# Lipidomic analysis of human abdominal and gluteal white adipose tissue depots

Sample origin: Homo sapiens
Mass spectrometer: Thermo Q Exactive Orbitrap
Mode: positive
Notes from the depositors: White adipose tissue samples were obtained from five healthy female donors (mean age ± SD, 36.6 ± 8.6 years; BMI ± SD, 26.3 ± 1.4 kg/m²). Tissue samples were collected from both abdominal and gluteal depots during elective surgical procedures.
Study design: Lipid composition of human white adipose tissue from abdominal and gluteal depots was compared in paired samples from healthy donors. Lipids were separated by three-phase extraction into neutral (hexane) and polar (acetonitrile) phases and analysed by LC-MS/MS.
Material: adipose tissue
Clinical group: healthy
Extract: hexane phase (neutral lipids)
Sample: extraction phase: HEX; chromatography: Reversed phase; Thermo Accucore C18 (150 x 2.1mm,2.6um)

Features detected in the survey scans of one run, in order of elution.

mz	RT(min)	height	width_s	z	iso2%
659.2892	30.17	1.7e5	432	-	-
281.2120	30.17	1.0e5	313	-	-
765.6454	30.17	8.9e4	37	-	-
392.9377	30.17	8.8e4	40	-	-
528.9138	30.17	8.3e4	13	-	-
454.2944	30.17	8.3e4	29	-	-
497.8324	30.22	1.0e5	64	-	-
390.3227	30.26	9.3e4	77	-	-
648.4644	30.26	8.3e4	27	-	-
606.7887	30.30	1.3e5	340	-	-
652.5536	30.39	8.3e4	29	-	-
300.2177	30.39	8.3e4	61	-	-
263.0822	30.48	8.8e4	74	-	-
773.2771	30.48	8.6e4	29	-	-
674.7764	30.53	1.3e5	287	-	-
619.3536	30.53	9.3e4	109	-	-
420.3335	30.53	8.6e4	42	-	-
468.3911	30.57	4.1e5	650	-	-
493.3517	30.57	1.8e5	503	-	-
665.4626	30.57	9.1e4	13	-	-
550.2194	30.57	9.1e4	32	-	-
299.1476	30.57	8.9e4	29	-	-
303.1586	30.57	8.4e4	37	-	-
894.8067	30.57	8.0e4	27	-	-
684.5792	30.57	7.4e4	24	-	-
563.8232	30.61	1.3e5	455	-	-
522.3865	30.61	9.7e4	141	-	-
575.8489	30.61	7.5e4	24	-	-
521.4583	30.66	9.1e4	16	-	-
325.2379	30.66	8.4e4	40	-	-
271.1160	30.66	8.4e4	29	-	-
483.4100	30.75	1.7e5	497	-	-
699.7980	30.75	9.8e4	186	-	-
426.2195	30.75	8.7e4	19	-	-
367.2470	30.75	7.4e4	16	-	-
410.8575	30.79	5.9e5	444	-	-
542.9296	30.79	9.3e4	66	-	-
557.8650	30.79	9.2e4	24	-	-
557.4467	30.79	8.9e4	66	-	-
337.2169	30.79	8.8e4	77	-	-
